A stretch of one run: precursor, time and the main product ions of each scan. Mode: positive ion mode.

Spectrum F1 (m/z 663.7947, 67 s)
Ion m/z:
607.286 551.235 495.131 552.227 608.311 496.093 551.763 647.259 333.954 362.741 608.794 553.553
intensity:
100.0 85.8 35.6 33.0 31.3 11.2 6.5 4.7 4.6 4.2 3.4 3.2

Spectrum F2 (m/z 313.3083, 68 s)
Ion m/z:
240.053 125.053 109.069 258.054 296.118 165.021 200.991 187.178 276.835 151.027 280.115 139.115 123.140 257.181
intensity:
100.0 97.6 75.3 62.0 58.8 58.0 47.1 46.2 45.1 36.2 33.1 32.5 30.9 28.4

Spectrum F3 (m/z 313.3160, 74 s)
Ion m/z:
243.022 182.928 109.052 239.147 257.125 149.115 121.022 215.053 114.990 226.022 159.146 151.022 182.147 183.959
intensity:
100.0 98.2 90.1 62.5 56.2 52.2 38.3 38.1 37.3 37.3 37.2 31.2 25.8 19.7

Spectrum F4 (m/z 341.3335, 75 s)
Ion m/z:
285.127 328.876 324.084 109.076 250.209 203.990 111.022 134.959 103.022 248.084 136.896 121.115 233.116 322.052
intensity:
100.0 63.0 38.0 28.0 27.1 18.2 17.2 15.8 15.4 12.3 10.5 8.8 8.7 7.9

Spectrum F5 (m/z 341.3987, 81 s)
Ion m/z:
313.991 323.022 159.084 111.084 144.085 307.099 177.052 152.897 122.977 321.865 151.042
intensity:
100.0 97.1 84.2 67.9 49.6 41.8 35.3 35.1 25.9 20.6 5.7

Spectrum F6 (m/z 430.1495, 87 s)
Ion m/z:
309.953 385.054 412.108 311.100 394.116 337.991 410.018 226.959 308.076 225.772 356.244 402.088 253.958 269.741
intensity:
100.0 93.7 48.5 34.5 31.6 29.2 22.2 21.7 20.7 19.5 18.4 17.8 15.1 14.8

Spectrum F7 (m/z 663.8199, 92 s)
Ion m/z:
551.247 607.306 495.137 552.235 608.380 496.081 607.707 657.183 334.065 553.120 600.140 594.741 648.897 521.865
intensity:
100.0 99.1 42.4 29.4 23.9 15.0 7.8 7.4 7.0 5.8 4.8 4.5 3.9 3.5

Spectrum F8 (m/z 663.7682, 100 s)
Ion m/z:
551.212 607.348 495.151 608.323 552.191 496.090 333.969 551.734 607.727 546.106
intensity:
100.0 90.1 26.0 24.7 19.2 12.7 6.5 5.6 4.1 3.4

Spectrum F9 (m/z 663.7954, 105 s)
Ion m/z:
607.309 551.187 496.143 608.255 552.141 495.142 645.226 607.547 333.743 551.716 552.579 532.866 558.459 627.166
intensity:
100.0 82.5 31.2 29.4 27.2 15.8 6.8 6.3 4.6 4.5 4.4 3.7 3.5 3.5

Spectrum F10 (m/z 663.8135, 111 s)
Ion m/z:
551.159 607.339 608.290 495.114 552.181 496.223 600.654 648.272 617.772 604.116 646.308 241.897 453.084 364.022
intensity:
100.0 82.9 40.6 35.3 28.2 15.4 4.7 3.9 3.5 3.5 3.4 3.1 3.1 3.0

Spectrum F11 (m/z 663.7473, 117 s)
Ion m/z:
607.299 551.218 495.114 552.219 608.316 496.111 611.461 618.803 335.928 506.022 618.038 557.960 379.974
intensity:
100.0 83.7 46.4 45.0 33.1 16.7 5.0 4.8 4.2 3.7 3.6 3.5 3.1

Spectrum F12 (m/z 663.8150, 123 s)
Ion m/z:
607.286 551.219 552.254 495.139 608.327 496.099 550.353 551.591 496.324 333.974 228.991 608.496 535.741 589.335
intensity:
100.0 67.4 59.1 28.1 25.3 8.3 6.4 5.1 5.0 4.9 4.6 4.5 4.5 3.4

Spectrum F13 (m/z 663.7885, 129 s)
Ion m/z:
551.188 607.295 552.205 496.094 495.144 608.241 551.417 647.406 427.897 494.901 632.961 524.709 331.867 555.172
intensity:
100.0 90.3 39.8 37.3 33.0 23.9 12.2 7.2 6.8 6.3 5.0 4.9 4.5 3.9

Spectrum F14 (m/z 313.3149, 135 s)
Ion m/z:
221.272 137.022 108.990 214.020 224.895 111.037 257.148 117.080
intensity:
100.0 33.1 28.1 17.2 17.2 17.0 16.8 4.9

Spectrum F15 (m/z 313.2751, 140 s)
Ion m/z:
239.991 109.022 238.741 239.106 301.772 164.991 294.958 150.985 257.204 302.008 122.918
intensity:
100.0 44.0 34.8 32.9 29.5 21.5 13.5 7.1 5.0 4.8 4.8

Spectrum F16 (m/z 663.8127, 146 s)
Ion m/z:
607.333 551.208 495.089 608.339 552.184 496.096 635.755 552.462 475.866 553.772 546.522 643.336 313.210 644.170
intensity:
100.0 80.1 36.5 34.2 22.0 8.2 6.6 5.2 4.8 4.7 4.2 4.1 4.0 3.8

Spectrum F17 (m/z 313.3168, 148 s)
Ion m/z:
294.718 221.147 239.084 165.055 257.140 240.272 125.146 240.897 111.022 211.802 103.049 295.976 151.081 294.042
intensity:
100.0 82.4 80.6 73.7 68.6 61.6 58.8 52.2 42.3 32.8 18.8 11.3 8.8 6.3

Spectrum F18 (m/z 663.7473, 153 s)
Ion m/z:
551.215 607.340 608.289 496.095 552.232 495.100 643.772 334.039 552.506 604.774 602.276 331.959 245.029 601.116
intensity:
100.0 99.0 56.3 54.8 44.4 42.5 10.4 7.5 7.1 6.8 6.5 6.2 5.9 5.6

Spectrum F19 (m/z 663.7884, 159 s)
Ion m/z:
551.224 607.260 495.101 608.284 552.244 496.157 607.475 333.981 606.928 564.553 629.210 621.397 616.991
intensity:
100.0 61.0 38.5 33.8 25.3 21.5 18.3 15.3 4.2 4.1 3.9 3.6 3.4

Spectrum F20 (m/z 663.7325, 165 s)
Ion m/z:
607.349 551.217 552.182 495.144 608.316 496.089 552.279 607.774 615.627 550.131 381.959 539.053 608.493 600.029
intensity:
100.0 85.0 32.2 23.2 18.3 10.9 7.6 7.1 6.5 6.4 6.4 5.7 5.0 4.4

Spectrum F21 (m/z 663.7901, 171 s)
Ion m/z:
607.309 551.216 552.167 496.166 495.196 608.489 643.491 552.493 644.160 333.900 336.147
intensity:
100.0 94.8 23.8 20.4 19.9 18.6 5.9 4.6 4.6 4.5 3.3

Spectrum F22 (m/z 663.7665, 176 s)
Ion m/z:
551.200 607.238 495.107 552.248 608.328 496.116 607.537 347.960 468.022 626.022 259.834 361.866 319.865 623.929
intensity:
100.0 86.5 52.9 46.1 34.3 14.0 10.6 7.1 5.7 5.6 5.5 5.1 5.0 4.8

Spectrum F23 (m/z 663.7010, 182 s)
Ion m/z:
607.298 551.230 608.323 552.176 495.062 496.188 607.956 604.492 551.549 581.053 495.225 628.242 549.184 542.153
intensity:
100.0 82.9 24.4 18.2 17.0 13.3 5.8 5.0 4.9 4.1 3.9 3.5 3.3 3.3

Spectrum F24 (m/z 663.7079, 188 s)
Ion m/z:
607.283 551.207 495.094 608.313 552.283 496.094 646.139 531.182 610.679 287.897 333.971 335.872 328.928 625.428
intensity:
100.0 80.0 33.1 26.6 22.9 17.8 7.3 6.1 5.9 5.3 4.6 4.5 4.3 4.3

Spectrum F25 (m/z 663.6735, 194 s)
Ion m/z:
607.336 551.207 496.058 495.063 608.189 552.167 551.758 495.229 608.432 335.982 607.680 494.177 625.974 552.386
intensity:
100.0 70.8 29.4 27.1 23.5 22.7 11.9 10.4 6.8 5.1 5.0 4.9 4.7 4.4

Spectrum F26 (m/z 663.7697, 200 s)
Ion m/z:
551.224 607.260 552.270 495.129 608.420 496.127 643.897 633.030 333.958 496.352 532.210 649.276 452.085 606.928
intensity:
100.0 89.0 36.6 34.9 20.8 10.6 6.9 5.6 4.8 4.8 4.7 4.6 4.5 4.4

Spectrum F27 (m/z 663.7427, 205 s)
Ion m/z:
551.244 607.329 495.139 552.214 608.300 496.074 551.856 641.303 394.710 618.178 607.742 628.188 550.567 553.150
intensity:
100.0 93.4 35.2 29.5 26.0 12.2 8.5 6.0 4.6 4.6 3.6 3.3 3.2 3.1

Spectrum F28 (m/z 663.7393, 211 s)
Ion m/z:
607.284 551.262 608.351 495.173 552.207 496.121 334.031 551.854 602.178 438.902 454.148 644.056 599.881 552.585
intensity:
100.0 89.0 39.0 36.8 22.9 18.6 11.6 9.1 7.7 6.0 5.8 5.8 5.3 4.9

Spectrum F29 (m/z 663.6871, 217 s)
Ion m/z:
551.238 607.270 495.135 552.230 608.319 496.201 480.524 333.892 644.889 335.007 617.241 607.868 305.841 552.806
intensity:
100.0 85.9 59.7 39.6 33.8 15.6 8.3 8.2 6.1 6.0 5.2 5.2 5.1 3.9

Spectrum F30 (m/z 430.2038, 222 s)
Ion m/z:
310.000 412.066 333.931 383.897 412.913 413.236 409.762 425.865 410.938 267.928 405.934 253.147 317.022 247.991
intensity:
100.0 47.1 43.3 39.4 33.3 31.3 27.8 27.1 26.9 25.1 23.7 21.7 21.0 20.2

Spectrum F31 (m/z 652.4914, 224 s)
Ion m/z:
632.163 384.930 440.189 243.911 604.726 363.772 517.865 441.049 539.866 616.335 579.210 611.460 589.254 578.056
intensity:
100.0 76.3 59.4 55.2 46.6 44.7 40.9 35.4 34.4 32.2 29.3 28.1 26.9 25.1

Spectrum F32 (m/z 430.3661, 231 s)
Ion m/z:
428.170 399.022 413.054 412.068 384.124 421.934 297.928 374.930 368.117 393.991 299.975 251.928 401.897 410.928
intensity:
100.0 22.3 22.1 20.9 20.3 18.2 18.1 17.5 16.0 14.7 14.6 13.1 11.9 11.6

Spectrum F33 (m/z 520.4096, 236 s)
Ion m/z:
503.135 500.137 501.085 501.988 445.922 504.096 416.053 457.929 272.084 412.148 319.990 499.740 255.959 445.117
intensity:
100.0 61.6 54.8 25.0 21.4 16.1 15.5 14.2 13.9 13.5 13.2 12.9 11.1 10.1

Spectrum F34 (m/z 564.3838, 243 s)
Ion m/z:
547.135 528.095 176.964 526.178 457.772 473.773 326.991 548.086 487.522 544.694 526.960 518.835 500.038 227.959
intensity:
100.0 31.9 24.9 22.3 21.9 18.1 15.4 15.3 14.2 14.0 13.0 12.9 12.3 11.9

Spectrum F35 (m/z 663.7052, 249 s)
Ion m/z:
551.242 607.301 495.093 608.313 552.193 496.102 463.085 616.780 605.182 644.492 626.135 657.553 426.897 609.809
intensity:
100.0 95.0 40.2 37.6 24.2 16.8 5.7 5.4 5.2 5.0 4.9 4.9 4.6 4.3

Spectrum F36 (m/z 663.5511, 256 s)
Ion m/z:
551.249 607.293 496.083 608.328 495.159 552.146 598.121 552.300 440.147 643.858 626.122 320.908 632.553 497.507
intensity:
100.0 90.1 35.8 30.5 27.5 14.3 7.0 6.7 5.4 5.2 4.7 4.4 4.3 4.2

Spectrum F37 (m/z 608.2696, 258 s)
Ion m/z:
591.116 543.010 520.053 590.027 590.276 579.490 528.990 589.177 551.238 574.060 575.886 531.124 489.928 561.205
intensity:
100.0 63.1 59.0 51.5 47.5 44.9 42.1 41.3 37.5 37.0 35.1 34.1 32.5 31.9

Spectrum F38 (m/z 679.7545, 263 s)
Ion m/z:
661.436 548.279 662.458 435.118 549.286 322.090 663.555 566.295 436.133 440.015 323.152 661.047 453.135 567.421
intensity:
100.0 47.0 39.8 27.3 18.1 15.8 8.4 7.7 7.3 6.2 4.3 3.8 3.5 3.4

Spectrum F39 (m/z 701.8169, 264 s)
Ion m/z:
475.146 683.451 588.273 682.140 684.561 684.302 662.306 480.959 544.777 431.428 458.109 372.834 683.098 658.365
intensity:
100.0 88.3 82.1 73.5 72.6 63.8 63.2 53.5 52.8 50.7 46.1 37.6 37.6 37.2

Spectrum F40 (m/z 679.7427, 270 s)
Ion m/z:
661.347 313.148 566.260 662.429 659.975 490.866 641.955 548.242 332.209 630.492 611.178 322.066 642.928 565.929
intensity:
100.0 98.6 94.6 92.4 77.1 59.8 58.1 52.8 43.3 42.5 38.0 36.9 35.1 35.1

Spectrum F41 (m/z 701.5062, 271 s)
Ion m/z:
681.825 683.809 682.844 680.896
intensity:
100.0 42.0 28.6 17.7

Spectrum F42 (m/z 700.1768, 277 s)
Ion m/z:
679.854 681.881 340.922 682.827 680.814 534.900 680.296 562.366 642.036 682.244 689.647 586.147 653.279 663.998
intensity:
100.0 67.4 37.7 37.1 36.5 31.2 28.1 25.9 23.9 21.4 21.2 20.5 19.6 18.2

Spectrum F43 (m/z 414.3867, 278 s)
Ion m/z:
394.143 337.914 394.979 396.057 195.052 298.835 326.973 265.085 398.116 292.928 368.241 334.990 263.025 210.803
intensity:
100.0 85.5 81.6 64.4 58.8 57.8 51.8 50.5 46.7 42.8 41.9 40.3 37.5 36.7

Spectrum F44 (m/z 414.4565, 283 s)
Ion m/z:
397.025 377.991 396.094 271.240 176.990 398.001 285.275 232.272 328.661 279.967 286.866 390.678 307.913 386.740
intensity:
100.0 66.3 51.3 48.0 46.9 45.5 41.9 35.7 34.8 32.6 31.2 26.6 22.1 21.7

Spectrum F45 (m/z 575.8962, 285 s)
Ion m/z:
558.258 557.114 556.046 412.239 529.858 394.159 574.208 412.059 475.959 304.959 501.151 414.028 544.647 559.336
intensity:
100.0 84.1 47.5 44.1 43.6 41.4 40.9 38.3 36.5 30.9 29.4 27.9 27.1 26.6

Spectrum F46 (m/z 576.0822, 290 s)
Ion m/z:
414.119 420.804 396.150 558.187 413.135 278.028 486.491 487.928 528.963 574.239 503.298 429.147 431.879 547.085
intensity:
100.0 37.4 33.6 32.0 25.2 24.7 24.4 19.7 17.9 16.3 16.0 15.5 15.1 14.8

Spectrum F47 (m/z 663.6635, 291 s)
Ion m/z:
607.319 551.213 608.348 552.232 495.139 496.118 645.389 419.011 646.075 207.960 607.835 644.357 643.169 509.928
intensity:
100.0 99.5 34.3 31.5 30.4 26.5 8.9 8.4 8.2 7.3 7.1 5.9 4.9 4.4

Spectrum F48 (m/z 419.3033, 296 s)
Ion m/z:
362.936 362.004 363.929 323.976 306.888
intensity:
100.0 19.8 16.7 6.0 3.3

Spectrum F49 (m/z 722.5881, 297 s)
Ion m/z:
418.996 577.258 576.235 408.959 412.993 705.265 506.460 555.928 560.304 414.089 382.897 575.963 419.954 671.054
intensity:
100.0 57.1 48.3 36.2 33.0 32.7 32.6 28.6 27.1 25.3 25.2 25.2 24.9 24.8

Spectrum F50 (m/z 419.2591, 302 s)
Ion m/z:
362.929 361.963 363.914 401.045 323.974 257.954 306.964
intensity:
100.0 26.5 19.7 6.2 5.3 3.9 3.2

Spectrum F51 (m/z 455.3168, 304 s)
Ion m/z:
435.047 343.005 437.027 306.945 394.972 438.092 282.969 419.107 417.050 436.067 279.058 269.049 420.042 247.019
intensity:
100.0 90.4 71.4 56.0 47.3 35.7 32.1 18.0 17.2 14.7 13.9 12.0 11.4 11.1

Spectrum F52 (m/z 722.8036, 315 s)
Ion m/z:
560.244 704.383 398.178 561.238 705.266 703.030 525.990 612.921 560.436 706.419 508.096 523.148 669.239 644.054
intensity:
100.0 75.0 64.6 30.7 28.1 17.4 16.4 16.0 15.1 14.5 13.7 13.6 12.4 12.1

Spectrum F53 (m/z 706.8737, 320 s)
Ion m/z:
560.292 561.293 398.137 399.190 562.333 380.219 400.211 366.141
intensity:
100.0 34.4 30.5 8.5 5.4 4.8 3.5 3.4

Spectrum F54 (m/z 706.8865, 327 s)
Ion m/z:
560.308 561.256 398.174 399.172 562.293 380.139 562.478
intensity:
100.0 36.2 32.7 8.5 6.8 5.2 3.1

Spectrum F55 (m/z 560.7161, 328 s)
Ion m/z:
398.156 399.106 543.089 541.140 380.188 507.006 516.140 499.021 523.092 413.022 541.944 491.741 543.867 514.430
intensity:
100.0 31.0 16.1 12.7 8.9 7.8 6.6 6.1 5.4 5.3 5.3 5.3 5.2 4.7

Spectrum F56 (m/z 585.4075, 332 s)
Ion m/z:
473.017 412.997 474.045 525.074 437.001 325.007 300.982 342.955 437.971 264.968 526.048 413.987 283.015 377.037
intensity:
100.0 28.4 22.6 21.6 20.4 15.7 13.2 9.5 7.0 5.9 4.9 4.8 4.5 4.3

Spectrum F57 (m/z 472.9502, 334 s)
Ion m/z:
455.067 453.023 437.048 435.016 419.061 456.081 454.087 438.082 420.055 425.047 366.997 391.074 355.031 416.992
intensity:
100.0 57.2 37.5 26.9 17.3 16.9 16.8 12.0 11.6 9.0 8.2 7.5 7.3 7.0

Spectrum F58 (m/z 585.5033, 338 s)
Ion m/z:
473.024 525.080 474.036 324.951 343.004 455.080 412.950 306.942 566.052 526.008 282.958 568.016 394.942 540.064
intensity:
100.0 72.1 23.6 23.4 23.1 21.1 17.6 16.9 16.3 14.9 14.1 13.1 13.0 11.0

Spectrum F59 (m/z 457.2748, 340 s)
Ion m/z:
439.055 437.070 421.058 403.074 440.079 283.033 419.039 438.084 391.075 409.062 422.077 293.028 281.045 265.045
intensity:
100.0 66.9 41.7 27.4 24.0 19.2 18.9 17.6 15.9 15.7 14.7 14.5 13.4 13.1

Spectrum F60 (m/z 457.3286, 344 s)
Ion m/z:
439.083 437.075 421.098 403.072 440.080 438.050 357.046 391.163 283.060 311.038 408.985 419.080 385.031 299.059
intensity:
100.0 60.2 34.6 25.1 22.6 15.8 13.1 10.7 10.5 9.1 9.0 8.8 8.1 7.2

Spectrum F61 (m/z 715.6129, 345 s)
Ion m/z:
603.152 604.148 567.114 655.250 455.029 543.105 656.210 394.999 430.976 436.989 605.172 544.176 473.026 342.977
intensity:
100.0 36.0 28.3 26.2 20.2 16.0 12.8 12.4 11.2 11.2 8.5 8.4 8.4 7.0

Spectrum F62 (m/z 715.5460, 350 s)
Ion m/z:
603.151 655.200 604.099 412.958 472.998 343.018 437.028 543.098 567.026 455.004 282.951 525.094 656.187 324.944
intensity:
100.0 25.9 19.1 18.7 14.5 10.7 9.9 9.1 8.9 8.1 8.1 7.8 6.9 6.0

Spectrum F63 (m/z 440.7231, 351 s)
Ion m/z:
421.075 423.064 422.074 403.097 405.097 335.030 283.023 295.041 371.001 393.207 404.059 285.055 267.098 353.066
intensity:
100.0 99.8 35.5 29.8 26.8 22.8 19.4 17.7 16.8 16.8 16.7 16.3 14.3 13.4

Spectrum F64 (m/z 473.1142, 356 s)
Ion m/z:
455.083 437.045 453.081 435.036 454.011 419.055 456.097 438.020 389.046 420.125 265.027 425.056 323.118 400.979
intensity:
100.0 52.1 42.5 25.9 22.6 22.3 21.3 18.6 11.6 10.8 9.1 8.9 8.5 7.9

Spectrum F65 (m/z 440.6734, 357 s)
Ion m/z:
421.061 423.085 422.101 405.071 403.052 281.027 327.050 267.052 393.060 283.036 285.028 353.059 265.045 424.127
intensity:
100.0 97.8 36.6 35.5 22.7 20.1 17.5 17.4 15.2 14.4 14.2 14.1 12.0 11.9

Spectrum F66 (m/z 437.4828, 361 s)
Ion m/z:
401.010 402.003 409.053 418.997 410.094 322.988 380.019 420.052
intensity:
100.0 27.6 20.0 12.0 5.1 4.9 4.4 3.2

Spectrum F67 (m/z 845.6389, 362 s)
Ion m/z:
733.291 734.262 785.343 697.230 673.267 603.155 585.146 430.992 567.159 473.023 436.994 454.994 525.106 786.349
intensity:
100.0 30.1 24.1 19.9 18.2 17.3 15.4 12.2 11.4 9.0 8.9 8.5 8.1 7.5

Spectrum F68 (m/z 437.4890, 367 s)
Ion m/z:
401.003 402.016 419.030 409.052 379.965 210.962 417.073 403.006 420.099 322.980
intensity:
100.0 24.8 20.1 10.1 6.9 6.0 4.5 4.5 4.4 4.3

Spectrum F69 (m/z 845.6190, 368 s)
Ion m/z:
733.276 734.258 785.305 673.241 473.015 603.184 525.106 697.268 786.296 413.038 585.154 455.042 430.997 437.035
intensity:
100.0 28.6 24.1 20.6 17.3 14.6 12.6 10.9 10.2 10.1 9.7 9.5 8.6 8.1

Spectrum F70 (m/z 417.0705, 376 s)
Ion m/z:
303.988 305.006 218.988 134.024 301.970 311.971 360.032 255.966
intensity:
100.0 15.8 12.6 7.3 7.3 6.9 3.6 3.1

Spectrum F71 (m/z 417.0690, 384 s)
Ion m/z:
303.991 301.987 398.978 218.976 304.959 311.956 359.983 313.001 256.004 134.130 329.065 400.969 238.126 119.019
intensity:
100.0 23.2 11.0 10.4 9.4 9.4 8.1 7.3 6.3 6.0 4.5 4.0 4.0 3.7

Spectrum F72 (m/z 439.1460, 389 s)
Ion m/z:
421.080 419.048 403.035 422.071 281.034 420.090 401.042 283.072 391.048 393.068 409.039 404.150 378.973 263.042
intensity:
100.0 60.9 51.4 26.5 19.6 17.1 17.0 16.8 16.3 16.2 16.0 14.1 12.3 12.1

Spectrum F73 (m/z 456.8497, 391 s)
Ion m/z:
421.093 403.089 439.079 437.060 419.067 263.032 385.119 281.028 422.117 317.057 438.072 265.058 209.059 227.043
intensity:
100.0 72.3 64.0 40.0 34.7 26.3 22.1 19.3 16.8 15.5 14.3 13.6 10.3 9.9

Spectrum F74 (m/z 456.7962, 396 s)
Ion m/z:
439.086 437.084 421.091 419.089 391.040 403.064 281.016 253.043 264.986 299.028 279.068 438.021 385.032 227.017
intensity:
100.0 98.4 75.0 33.1 33.0 25.8 24.9 16.5 15.6 15.6 13.9 12.3 12.2 11.5

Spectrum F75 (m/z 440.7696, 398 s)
Ion m/z:
423.077 421.108 341.073 405.100 280.980 403.095 422.117 424.045 283.024 395.149 411.073 323.107 404.002 363.092
intensity:
100.0 52.8 26.0 23.9 21.4 18.7 15.1 15.0 12.2 11.8 11.8 10.1 10.0 9.7

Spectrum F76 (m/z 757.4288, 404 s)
Ion m/z:
645.179 585.146 697.234 646.199 473.031 567.116 586.173 342.965 455.053 698.262 436.979 568.160 515.050 720.259
intensity:
100.0 25.1 23.4 22.8 15.1 14.8 11.3 11.0 8.9 8.6 7.3 7.0 5.3 4.9

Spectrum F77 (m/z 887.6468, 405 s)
Ion m/z:
775.306 827.335 715.274 776.279 473.064 603.186 828.346 567.171 645.211 716.296 455.014 585.183 739.247 474.089
intensity:
100.0 36.6 34.1 32.6 20.4 15.9 14.5 14.2 10.8 10.7 9.9 9.7 7.8 6.9

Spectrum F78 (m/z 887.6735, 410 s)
Ion m/z:
775.289 827.338 715.289 776.270 473.032 828.308 567.149 716.297 697.251 603.131 324.990 585.133 645.226 394.976
intensity:
100.0 57.9 32.3 32.1 29.2 23.4 19.9 15.8 13.6 12.1 12.1 11.4 11.3 9.6

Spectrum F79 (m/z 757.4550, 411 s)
Ion m/z:
645.223 739.287 455.006 697.227 585.161 738.167 527.020 567.284 644.232 568.080 479.072 325.002 445.053 698.289
intensity:
100.0 47.5 39.8 36.2 34.5 31.8 30.4 24.3 23.2 22.8 22.0 22.0 20.9 20.7

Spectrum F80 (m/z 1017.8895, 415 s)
Ion m/z:
905.403 906.396 957.429 845.390 603.211 958.471 775.316 697.266 567.152 473.064 846.357 585.174 455.012 715.325
intensity:
100.0 41.1 33.4 27.1 16.9 16.0 15.0 13.4 13.1 12.4 11.3 10.6 10.5 9.1

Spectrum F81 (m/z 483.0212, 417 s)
Ion m/z:
465.124 463.025 423.054 466.123 375.941 464.094 447.009 452.045 406.988 410.992 325.017 296.928 250.925 337.023
intensity:
100.0 40.6 35.3 31.3 14.0 12.6 11.7 11.0 10.5 10.4 9.1 8.3 8.0 7.2

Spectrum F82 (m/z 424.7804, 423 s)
Ion m/z:
405.095 407.109 267.009 389.105 406.031 245.069 337.081 387.053 265.123 395.128 282.944 319.200 255.066 377.080
intensity:
100.0 84.6 42.6 37.2 27.5 23.6 23.4 21.7 21.3 18.6 17.5 16.7 16.5 14.9

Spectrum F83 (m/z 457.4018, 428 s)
Ion m/z:
437.018 439.050 421.072 283.031 440.112 438.087 419.074 403.099 422.134 280.987 352.964 409.067 264.991 323.084
intensity:
100.0 97.4 48.4 44.0 32.4 22.8 16.6 16.2 15.4 15.2 14.4 14.3 13.9 13.5

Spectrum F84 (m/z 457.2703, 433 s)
Ion m/z:
439.066 437.086 421.087 440.069 419.078 422.098 403.055 438.067 265.029 282.945 393.123 281.063 278.984 291.184
intensity:
100.0 70.9 61.2 27.8 27.1 22.4 21.3 19.3 17.5 15.7 13.8 12.9 12.0 12.0

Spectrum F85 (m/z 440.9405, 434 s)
Ion m/z:
423.114 421.076 405.094 282.990 422.091 403.041 298.985 387.110 424.139 353.067 267.010 199.040 365.017 225.065
intensity:
100.0 77.4 30.8 25.8 23.4 18.8 17.4 17.2 14.7 11.8 11.3 10.5 10.3 10.2

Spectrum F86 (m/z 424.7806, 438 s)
Ion m/z:
407.084 405.114 406.079 389.074 267.016 259.032 401.981 252.944 290.993 354.986 242.998 353.038 297.092 225.039
intensity:
100.0 54.0 25.5 19.1 12.1 11.6 11.0 10.3 10.2 8.8 8.5 8.3 8.2 7.9

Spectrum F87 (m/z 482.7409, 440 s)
Ion m/z:
465.133 463.051 466.134 423.010 406.891 237.084 463.967 377.047 395.084 360.110 298.914 306.960 293.959 472.117
intensity:
100.0 52.1 47.3 37.4 36.1 29.4 29.0 27.9 25.3 23.8 23.3 22.3 21.5 20.7

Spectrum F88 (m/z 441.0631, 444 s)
Ion m/z:
423.103 405.062 424.079 421.130 349.062 422.184 403.069 283.011 381.100 229.036 395.144 406.112 307.111 309.089
intensity:
100.0 40.0 28.8 26.2 18.3 10.0 8.8 8.6 6.9 6.4 6.0 5.8 5.7 5.6

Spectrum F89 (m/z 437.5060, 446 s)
Ion m/z:
419.091 302.957 419.985 401.081 304.009 417.021 292.949 421.066 229.056 391.052 295.004 265.928 407.049 363.052
intensity:
100.0 59.6 59.2 52.3 32.6 30.8 25.8 24.5 24.4 23.9 20.9 20.8 18.7 16.9

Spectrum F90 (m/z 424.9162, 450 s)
Ion m/z:
407.133 405.079 389.064 269.040 282.921 266.945 408.057 261.043 406.058 281.054 243.052 315.069 284.023 351.011
intensity:
100.0 50.6 26.3 26.1 22.5 16.0 14.4 12.1 11.8 11.8 11.0 10.6 10.4 10.4

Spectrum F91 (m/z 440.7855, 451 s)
Ion m/z:
423.074 421.070 422.113 403.042 424.068 267.046 285.023 405.057 283.010 393.131 411.100 227.032 295.071 229.026
intensity:
100.0 95.8 38.9 27.7 23.9 22.7 21.5 18.1 18.1 17.9 11.7 11.5 11.3 11.1

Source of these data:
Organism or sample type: Fungi
Mass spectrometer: amaZon X
Preparation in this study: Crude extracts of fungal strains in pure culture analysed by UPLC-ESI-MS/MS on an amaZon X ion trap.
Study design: Crude extracts of many fungal strains isolated from plant root endosphere were profiled by UPLC-ESI-MS/MS for chemotaxonomy. Each run is a different strain in pure culture.
Sample: setting: root endosphere isolate; method: UPLC-ESI-MS/MS, amaZon X; material: crude extract of pure fungal culture
Project: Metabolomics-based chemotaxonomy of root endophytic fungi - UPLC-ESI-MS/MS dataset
